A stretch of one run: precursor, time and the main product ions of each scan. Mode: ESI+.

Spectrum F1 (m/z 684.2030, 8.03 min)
{207.032, 3}; {221.083, 5}; {266.998, 3}; {281.050, 4}; {295.104, 1}; {341.018, 20}; {355.070, 13}; {400.983, 2}; {429.089, 30}; {684.201, 100}

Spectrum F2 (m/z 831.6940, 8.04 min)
{184.074, 16}; {185.077, 2}; {651.650, 3}; {668.652, 2}; {669.666, 7}; {772.492, 4}; {788.578, 2}; {824.662, 4}; {825.669, 4}; {831.689, 100}

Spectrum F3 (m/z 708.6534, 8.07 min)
{88.113, 100}; {89.115, 9}; {495.268, 10}; {551.324, 12}; {593.514, 9}; {602.586, 9}; {603.585, 32}; {607.398, 23}; {621.591, 8}; {663.456, 45}

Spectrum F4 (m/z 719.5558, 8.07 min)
{262.252, 5}; {321.210, 5}; {351.212, 4}; {369.349, 2}; {429.374, 2}; {602.587, 18}; {620.596, 6}; {628.606, 5}; {659.490, 6}; {719.557, 100}

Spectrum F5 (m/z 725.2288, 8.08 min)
{59.061, 11}; {335.134, 19}; {643.523, 100}; {643.552, 7}; {643.596, 7}; {666.490, 14}; {690.483, 4}

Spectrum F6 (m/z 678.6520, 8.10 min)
{59.063, 11}; {379.285, 4}; {381.302, 4}; {383.315, 4}; {517.416, 2}; {580.540, 5}; {602.591, 3}; {620.602, 3}; {661.539, 3}; {678.647, 100}

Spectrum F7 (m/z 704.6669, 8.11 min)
{59.064, 10}; {184.074, 7}; {185.077, 2}; {369.353, 1}; {370.345, 1}; {610.589, 1}; {628.603, 4}; {646.603, 2}; {704.663, 100}

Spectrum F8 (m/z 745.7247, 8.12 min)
{184.071, 78}; {185.069, 8}; {463.343, 11}; {603.533, 6}; {604.540, 77}; {604.605, 15}; {628.605, 100}; {646.615, 19}; {685.517, 16}; {727.606, 8}

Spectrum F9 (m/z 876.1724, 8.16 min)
{184.073, 69}; {778.607, 16}; {779.611, 9}; {816.624, 16}; {816.698, 11}; {817.706, 100}; {837.677, 35}; {838.685, 29}; {846.163, 43}; {876.173, 100}

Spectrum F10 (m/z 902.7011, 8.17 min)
{184.073, 10}; {719.618, 1}; {815.698, 17}; {843.612, 3}; {844.672, 1}; {867.703, 1}; {902.695, 100}

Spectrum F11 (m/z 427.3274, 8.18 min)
{88.112, 2}; {136.931, 2}; {162.948, 11}; {185.114, 3}; {222.015, 4}; {264.266, 9}; {409.318, 2}; {412.325, 2}; {418.317, 21}; {427.323, 100}

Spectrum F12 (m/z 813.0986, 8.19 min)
{184.073, 100}; {185.083, 19}; {265.271, 4}; {632.626, 16}; {810.631, 22}; {813.092, 4}

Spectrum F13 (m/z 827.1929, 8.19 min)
{184.073, 41}; {654.595, 3}; {654.622, 9}; {655.615, 8}; {778.605, 30}; {779.611, 24}; {815.698, 100}; {816.704, 98}; {817.692, 4}; {827.185, 35}

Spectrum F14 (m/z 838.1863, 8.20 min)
{654.614, 69}; {655.615, 30}; {778.606, 100}; {779.609, 57}; {838.183, 25}

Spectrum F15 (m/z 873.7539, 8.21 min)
{184.073, 16}; {786.598, 3}; {815.700, 100}; {873.747, 22}

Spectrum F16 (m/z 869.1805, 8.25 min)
{654.614, 9}; {717.615, 4}; {778.605, 19}; {837.681, 100}; {838.683, 6}; {841.606, 22}; {869.177, 33}

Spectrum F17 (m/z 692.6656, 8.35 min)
{59.063, 9}; {262.250, 2}; {280.268, 4}; {307.188, 5}; {369.349, 18}; {577.517, 5}; {616.600, 5}; {657.563, 5}; {675.530, 11}; {692.662, 100}

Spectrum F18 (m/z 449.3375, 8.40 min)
{59.063, 60}; {449.340, 100}

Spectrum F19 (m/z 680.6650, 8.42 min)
{59.064, 14}; {381.298, 6}; {383.315, 7}; {463.380, 6}; {519.439, 4}; {547.470, 3}; {604.602, 4}; {607.391, 4}; {663.453, 14}; {680.666, 100}

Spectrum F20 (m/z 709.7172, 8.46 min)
{88.114, 34}; {236.234, 1}; {264.270, 2}; {604.603, 20}; {622.615, 7}; {709.717, 100}

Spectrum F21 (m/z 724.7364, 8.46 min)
{102.129, 25}; {301.217, 8}; {320.233, 11}; {369.353, 49}; {370.354, 100}; {371.358, 64}; {607.610, 8}; {689.572, 34}; {706.611, 9}; {724.737, 58}

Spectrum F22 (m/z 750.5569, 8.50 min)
{88.113, 11}; {102.129, 1}; {282.281, 1}; {308.288, 1}; {319.228, 1}; {369.349, 4}; {432.345, 1}; {549.489, 1}; {575.502, 1}; {750.555, 100}

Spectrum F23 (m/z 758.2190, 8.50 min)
{147.066, 3}; {207.031, 2}; {221.084, 5}; {281.051, 23}; {341.018, 11}; {355.070, 8}; {415.036, 8}; {429.088, 13}; {503.107, 19}; {758.219, 100}

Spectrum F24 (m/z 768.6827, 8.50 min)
{88.113, 21}; {184.073, 2}; {282.279, 4}; {308.297, 1}; {389.308, 4}; {627.539, 2}; {766.196, 1}; {768.685, 100}

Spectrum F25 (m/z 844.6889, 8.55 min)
{184.073, 100}; {185.075, 13}; {243.080, 12}; {351.134, 13}; {407.197, 19}; {589.395, 11}; {645.460, 12}; {682.667, 6}; {784.557, 6}; {827.667, 73}

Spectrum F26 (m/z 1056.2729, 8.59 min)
{281.050, 3}; {297.083, 2}; {341.019, 4}; {355.070, 11}; {371.101, 16}; {429.089, 8}; {445.120, 10}; {503.110, 2}; {519.126, 1}; {1056.271, 100}

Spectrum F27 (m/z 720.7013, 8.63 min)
{59.064, 8}; {184.072, 5}; {317.216, 7}; {335.225, 9}; {369.351, 76}; {579.532, 33}; {618.619, 6}; {619.621, 30}; {703.561, 16}; {720.696, 100}

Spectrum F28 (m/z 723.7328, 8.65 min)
{88.114, 37}; {264.268, 3}; {369.352, 25}; {370.355, 32}; {618.616, 22}; {636.628, 10}; {670.563, 2}; {688.569, 4}; {706.589, 2}; {723.732, 100}

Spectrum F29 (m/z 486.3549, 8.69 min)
{88.113, 32}; {399.243, 7}; {469.183, 7}; {486.350, 100}

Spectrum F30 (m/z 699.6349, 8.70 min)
{161.132, 4}; {295.221, 3}; {369.352, 64}; {370.355, 100}; {371.358, 8}; {372.363, 4}; {601.516, 4}; {646.565, 6}; {664.573, 14}; {682.583, 4}

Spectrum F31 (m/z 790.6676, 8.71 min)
{88.114, 15}; {111.087, 1}; {184.073, 7}; {429.364, 1}; {605.549, 14}; {702.544, 1}; {772.539, 2}; {772.560, 1}; {773.597, 1}; {790.661, 100}

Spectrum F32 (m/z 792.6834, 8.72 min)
{88.112, 17}; {184.075, 2}; {308.292, 1}; {364.140, 1}; {369.349, 1}; {387.284, 1}; {607.559, 2}; {774.551, 1}; {790.146, 1}; {792.683, 100}

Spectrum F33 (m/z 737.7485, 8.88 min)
{88.114, 43}; {264.269, 5}; {614.623, 2}; {632.633, 29}; {650.642, 12}; {737.746, 100}

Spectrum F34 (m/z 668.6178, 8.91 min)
{313.274, 8}; {339.293, 13}; {341.312, 6}; {369.340, 16}; {370.350, 4}; {397.339, 3}; {633.576, 82}; {651.567, 17}; {656.627, 11}; {668.628, 100}

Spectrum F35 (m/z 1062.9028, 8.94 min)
{282.279, 8}; {308.294, 11}; {310.310, 26}; {311.315, 11}; {413.269, 12}; {638.559, 16}; {672.624, 100}; {777.552, 8}; {1045.831, 83}; {1062.893, 52}

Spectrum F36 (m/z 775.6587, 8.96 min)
{59.063, 6}; {88.113, 3}; {184.071, 7}; {569.456, 3}; {658.640, 3}; {674.658, 5}; {715.459, 28}; {757.541, 3}; {757.569, 5}; {775.650, 100}

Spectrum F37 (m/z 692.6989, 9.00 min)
{59.064, 11}; {88.115, 4}; {393.340, 7}; {577.528, 12}; {657.568, 5}; {657.593, 5}; {674.650, 11}; {675.643, 6}; {686.639, 17}; {692.699, 100}

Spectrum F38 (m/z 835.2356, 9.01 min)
{184.073, 5}; {281.048, 4}; {296.111, 3}; {355.067, 5}; {357.067, 7}; {431.089, 5}; {432.087, 3}; {561.440, 3}; {776.611, 4}; {835.239, 100}

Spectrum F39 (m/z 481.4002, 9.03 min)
{88.113, 68}; {89.117, 45}; {102.127, 2}; {257.006, 8}; {373.967, 14}; {413.254, 5}; {413.269, 10}; {413.286, 10}; {481.398, 100}

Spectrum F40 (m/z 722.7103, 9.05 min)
{59.064, 9}; {423.349, 5}; {425.360, 13}; {449.364, 8}; {463.380, 6}; {505.423, 3}; {561.485, 4}; {575.505, 7}; {607.577, 3}; {722.711, 100}

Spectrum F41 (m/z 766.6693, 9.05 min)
{88.114, 11}; {100.114, 6}; {102.128, 8}; {184.073, 2}; {308.290, 2}; {577.514, 2}; {625.510, 4}; {647.644, 1}; {679.560, 7}; {766.672, 100}

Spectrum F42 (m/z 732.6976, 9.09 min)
{88.113, 16}; {184.074, 2}; {369.354, 2}; {370.356, 3}; {371.355, 2}; {547.330, 1}; {674.634, 2}; {697.609, 1}; {715.612, 1}; {732.699, 100}

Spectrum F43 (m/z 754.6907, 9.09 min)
{88.114, 26}; {102.131, 1}; {495.438, 2}; {523.472, 7}; {551.503, 4}; {649.664, 1}; {672.637, 2}; {719.718, 1}; {737.542, 1}; {754.687, 100}

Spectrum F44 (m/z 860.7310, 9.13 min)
{397.383, 4}; {549.486, 8}; {561.450, 6}; {563.464, 5}; {575.501, 5}; {587.465, 15}; {589.479, 7}; {615.498, 7}; {843.706, 34}; {860.729, 100}

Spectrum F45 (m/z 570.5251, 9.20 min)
{137.100, 2}; {142.159, 12}; {165.090, 52}; {429.368, 18}; {553.426, 2}; {553.495, 3}; {570.518, 100}

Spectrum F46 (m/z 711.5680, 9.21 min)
{343.223, 5}; {369.351, 13}; {370.353, 3}; {411.345, 9}; {412.352, 10}; {437.360, 7}; {438.365, 11}; {578.521, 11}; {606.549, 3}; {711.564, 100}

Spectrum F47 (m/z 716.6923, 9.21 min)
{59.063, 24}; {714.409, 1}; {716.690, 100}

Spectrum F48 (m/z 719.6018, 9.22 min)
{59.062, 7}; {439.382, 9}; {618.661, 6}; {640.603, 3}; {641.634, 7}; {642.620, 3}; {642.645, 6}; {684.651, 3}; {701.705, 3}; {719.601, 100}

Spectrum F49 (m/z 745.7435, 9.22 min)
{88.076, 3}; {88.113, 67}; {745.738, 100}

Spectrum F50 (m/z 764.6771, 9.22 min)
{343.257, 12}; {466.397, 21}; {467.397, 20}; {493.414, 10}; {546.459, 16}; {547.458, 14}; {575.496, 12}; {579.531, 17}; {682.623, 100}; {702.603, 60}

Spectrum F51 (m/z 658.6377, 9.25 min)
{360.353, 15}; {369.349, 4}; {640.629, 100}; {658.647, 63}

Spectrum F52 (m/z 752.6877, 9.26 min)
{74.098, 14}; {88.113, 100}; {89.116, 5}; {361.268, 14}; {392.306, 6}; {611.581, 5}; {711.372, 10}; {717.572, 7}; {717.638, 5}; {734.726, 8}

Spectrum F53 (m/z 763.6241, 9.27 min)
{464.382, 42}; {465.393, 62}; {466.398, 100}; {468.412, 44}; {518.431, 49}; {546.458, 69}; {574.489, 33}; {576.509, 35}; {602.519, 66}; {746.635, 42}

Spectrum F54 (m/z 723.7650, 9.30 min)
{59.063, 3}; {88.113, 34}; {424.387, 2}; {608.570, 2}; {618.645, 2}; {636.662, 12}; {660.661, 4}; {663.449, 4}; {688.629, 5}; {723.767, 100}

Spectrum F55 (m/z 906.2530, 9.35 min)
{207.033, 1}; {221.085, 3}; {281.051, 5}; {341.020, 5}; {355.069, 11}; {415.037, 1}; {429.089, 15}; {503.113, 2}; {889.223, 2}; {906.258, 100}

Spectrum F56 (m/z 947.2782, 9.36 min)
{59.062, 4}; {804.553, 2}; {862.592, 2}; {865.635, 1}; {880.473, 1}; {887.587, 1}; {889.500, 1}; {911.758, 2}; {929.731, 1}; {947.285, 100}

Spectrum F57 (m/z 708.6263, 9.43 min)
{277.215, 3}; {295.228, 10}; {369.352, 35}; {411.367, 4}; {593.513, 1}; {663.458, 2}; {663.571, 5}; {691.469, 2}; {691.605, 1}; {708.623, 100}

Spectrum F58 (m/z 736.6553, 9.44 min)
{74.099, 10}; {179.002, 19}; {431.283, 39}; {439.378, 10}; {463.382, 31}; {551.503, 27}; {683.566, 15}; {701.571, 100}; {701.637, 11}; {719.575, 13}

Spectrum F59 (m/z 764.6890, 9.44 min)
{102.128, 12}; {465.396, 6}; {467.410, 4}; {493.426, 16}; {519.439, 5}; {521.457, 6}; {547.470, 14}; {575.504, 3}; {579.532, 5}; {764.678, 100}

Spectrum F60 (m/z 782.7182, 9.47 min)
{88.114, 25}; {184.072, 46}; {551.503, 16}; {577.516, 3}; {579.533, 3}; {599.493, 6}; {723.487, 12}; {747.612, 12}; {765.593, 4}; {782.715, 100}

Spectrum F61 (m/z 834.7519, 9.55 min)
{88.113, 21}; {521.457, 3}; {523.468, 7}; {547.475, 3}; {549.486, 7}; {575.501, 19}; {577.516, 8}; {603.534, 12}; {817.681, 3}; {834.744, 100}

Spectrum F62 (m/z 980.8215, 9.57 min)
{281.050, 4}; {291.231, 8}; {355.070, 4}; {429.086, 5}; {503.106, 3}; {655.490, 11}; {963.726, 100}

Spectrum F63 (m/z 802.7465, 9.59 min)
{264.270, 16}; {502.497, 16}; {503.402, 10}; {505.424, 10}; {529.417, 9}; {578.527, 8}; {579.528, 14}; {601.515, 20}; {784.753, 100}; {785.662, 7}

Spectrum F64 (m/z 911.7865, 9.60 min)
{575.499, 17}; {576.503, 24}; {598.498, 12}; {599.503, 39}; {600.509, 100}; {601.518, 29}; {602.521, 62}; {604.535, 12}; {624.508, 17}; {894.732, 61}

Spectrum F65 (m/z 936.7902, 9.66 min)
{88.113, 5}; {339.288, 4}; {601.519, 18}; {613.481, 3}; {615.494, 12}; {623.500, 23}; {625.517, 100}; {627.534, 5}; {919.731, 33}

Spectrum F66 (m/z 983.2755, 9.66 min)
{281.048, 2}; {282.054, 2}; {343.018, 2}; {356.067, 2}; {429.094, 3}; {504.097, 2}; {505.106, 3}; {822.662, 3}; {898.698, 11}; {983.274, 100}

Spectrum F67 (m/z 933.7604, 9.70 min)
{59.063, 4}; {848.678, 23}; {933.763, 100}

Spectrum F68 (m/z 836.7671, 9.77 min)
{88.114, 32}; {523.472, 2}; {549.484, 9}; {551.504, 2}; {563.466, 1}; {575.498, 1}; {577.519, 23}; {605.546, 2}; {819.701, 1}; {836.763, 100}

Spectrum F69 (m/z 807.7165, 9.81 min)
{59.063, 4}; {184.072, 4}; {525.444, 3}; {547.474, 3}; {578.511, 2}; {601.502, 2}; {606.558, 2}; {797.620, 3}; {797.658, 5}; {807.714, 100}

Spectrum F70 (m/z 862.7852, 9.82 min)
{88.114, 37}; {547.472, 2}; {549.484, 8}; {575.501, 28}; {577.517, 10}; {589.483, 1}; {603.535, 10}; {845.721, 3}; {862.777, 100}

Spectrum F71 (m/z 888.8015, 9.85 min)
{88.113, 31}; {573.487, 2}; {575.503, 10}; {577.517, 3}; {589.482, 2}; {591.500, 1}; {601.518, 31}; {603.534, 7}; {871.733, 3}; {888.793, 100}

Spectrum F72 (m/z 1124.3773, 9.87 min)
{88.113, 29}; {899.702, 11}; {1062.638, 9}; {1124.387, 100}

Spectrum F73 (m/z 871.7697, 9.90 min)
{550.487, 6}; {551.493, 6}; {572.473, 7}; {573.485, 50}; {574.490, 100}; {576.505, 9}; {577.514, 16}; {599.500, 28}; {600.504, 60}; {854.728, 52}

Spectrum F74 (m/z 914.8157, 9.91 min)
{88.114, 32}; {599.502, 3}; {601.518, 17}; {603.533, 21}; {615.496, 2}; {897.750, 6}; {914.808, 100}

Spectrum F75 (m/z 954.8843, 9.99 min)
{102.129, 100}; {937.752, 3}

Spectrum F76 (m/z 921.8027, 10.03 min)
{311.240, 8}; {575.505, 73}; {576.509, 100}; {600.510, 14}; {622.495, 9}; {623.507, 15}; {624.509, 30}; {647.505, 9}; {648.510, 35}; {904.749, 41}

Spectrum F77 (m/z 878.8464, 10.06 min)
{74.098, 3}; {102.128, 100}; {577.520, 5}; {598.575, 3}; {603.548, 3}

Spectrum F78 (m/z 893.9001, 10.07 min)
{88.114, 100}; {89.116, 34}; {576.504, 10}; {577.510, 17}; {578.513, 24}; {604.526, 13}; {825.690, 30}; {828.661, 40}; {858.711, 32}; {876.736, 18}

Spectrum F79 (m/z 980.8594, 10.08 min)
{102.129, 20}; {291.230, 1}; {430.378, 2}; {445.367, 2}; {927.796, 1}; {945.801, 1}; {963.722, 7}; {980.857, 100}

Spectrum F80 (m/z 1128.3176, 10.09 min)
{221.085, 3}; {281.051, 4}; {295.104, 2}; {341.020, 2}; {355.070, 11}; {369.122, 1}; {429.088, 11}; {503.109, 3}; {1111.277, 3}; {1128.314, 100}

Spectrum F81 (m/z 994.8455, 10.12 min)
{88.114, 12}; {89.117, 1}; {116.144, 3}; {429.373, 30}; {430.381, 11}; {445.368, 8}; {517.483, 4}; {994.851, 100}

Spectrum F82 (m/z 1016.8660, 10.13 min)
{88.113, 16}; {547.461, 2}; {576.519, 1}; {601.518, 2}; {852.709, 5}; {852.744, 1}; {956.746, 3}; {998.682, 2}; {999.695, 20}; {1016.859, 100}

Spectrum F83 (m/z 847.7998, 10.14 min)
{547.471, 42}; {548.474, 67}; {549.486, 73}; {550.488, 100}; {573.486, 63}; {574.489, 96}; {575.501, 54}; {576.504, 85}; {602.521, 70}; {830.730, 43}

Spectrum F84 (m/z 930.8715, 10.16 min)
{74.098, 9}; {102.129, 100}; {468.354, 5}; {601.513, 7}; {623.497, 5}; {625.515, 4}

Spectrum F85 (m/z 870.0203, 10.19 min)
{233.186, 9}; {236.235, 9}; {265.278, 29}; {266.287, 38}; {573.487, 56}; {586.586, 42}; {589.634, 28}; {599.495, 100}

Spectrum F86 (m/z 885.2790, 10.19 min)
{563.505, 100}; {564.505, 72}; {573.483, 26}; {575.502, 43}; {586.590, 28}; {599.502, 43}; {866.833, 88}; {867.838, 67}; {868.750, 30}; {885.285, 28}

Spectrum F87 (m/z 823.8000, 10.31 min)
{522.461, 9}; {523.472, 39}; {524.475, 66}; {549.487, 48}; {550.491, 100}; {551.503, 15}; {552.507, 29}; {577.518, 26}; {578.521, 58}; {606.552, 7}

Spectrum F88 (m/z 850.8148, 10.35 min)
{549.487, 9}; {550.492, 22}; {551.498, 37}; {552.507, 51}; {553.510, 49}; {575.504, 26}; {576.508, 87}; {577.510, 100}; {578.523, 16}; {579.526, 19}

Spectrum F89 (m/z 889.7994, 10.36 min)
{59.063, 3}; {265.263, 3}; {575.504, 9}; {577.518, 10}; {591.530, 3}; {601.519, 12}; {603.531, 6}; {871.862, 6}; {874.788, 5}; {889.795, 100}

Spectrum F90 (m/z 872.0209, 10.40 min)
{572.566, 100}; {572.583, 62}; {573.496, 57}; {574.587, 42}; {598.495, 40}; {598.606, 35}; {599.497, 50}; {600.501, 40}; {854.830, 87}; {854.858, 49}

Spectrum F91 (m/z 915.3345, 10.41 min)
{609.864, 5}; {610.872, 47}; {611.879, 50}; {612.885, 32}; {613.890, 12}; {614.893, 2}; {915.332, 100}

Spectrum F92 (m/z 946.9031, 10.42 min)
{88.113, 100}; {89.116, 19}; {102.129, 98}; {943.826, 5}

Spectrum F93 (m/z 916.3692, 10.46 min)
{602.525, 3}; {610.871, 7}; {611.878, 100}; {612.885, 95}; {613.890, 31}; {614.895, 3}; {617.535, 4}; {618.551, 5}; {905.752, 4}

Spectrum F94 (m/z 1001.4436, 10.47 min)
{88.115, 7}; {102.129, 18}; {615.495, 7}; {656.571, 5}; {896.867, 12}; {914.899, 6}; {920.605, 6}; {933.808, 5}; {984.828, 7}; {1001.433, 100}

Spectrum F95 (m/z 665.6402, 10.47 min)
{147.117, 3}; {161.133, 4}; {368.340, 3}; {369.352, 78}; {370.356, 100}

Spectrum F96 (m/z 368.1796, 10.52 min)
{101.066, 13}; {225.122, 78}; {368.177, 100}

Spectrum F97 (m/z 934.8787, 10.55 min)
{74.098, 2}; {102.129, 29}; {934.875, 100}

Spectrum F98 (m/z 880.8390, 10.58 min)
{577.511, 14}; {578.519, 41}; {579.524, 83}; {580.528, 100}; {581.531, 67}; {582.541, 9}; {604.537, 16}; {605.540, 53}; {606.544, 71}; {607.546, 52}

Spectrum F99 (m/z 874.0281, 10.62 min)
{369.354, 58}; {574.504, 34}; {574.599, 76}; {575.507, 53}; {576.500, 100}; {577.515, 29}; {591.530, 41}; {599.502, 33}; {600.508, 96}; {856.733, 37}

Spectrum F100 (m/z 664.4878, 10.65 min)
{161.136, 4}; {219.218, 6}; {369.352, 100}; {377.250, 4}; {496.246, 5}; {552.331, 21}; {608.386, 4}; {629.537, 17}; {647.427, 4}; {647.460, 13}

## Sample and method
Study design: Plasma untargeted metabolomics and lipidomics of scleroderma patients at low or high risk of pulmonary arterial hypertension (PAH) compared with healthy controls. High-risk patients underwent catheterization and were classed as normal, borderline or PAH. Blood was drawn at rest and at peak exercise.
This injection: method: reversed-phase LC-MS, positive mode, QTOF; run type: pooled QC
Project: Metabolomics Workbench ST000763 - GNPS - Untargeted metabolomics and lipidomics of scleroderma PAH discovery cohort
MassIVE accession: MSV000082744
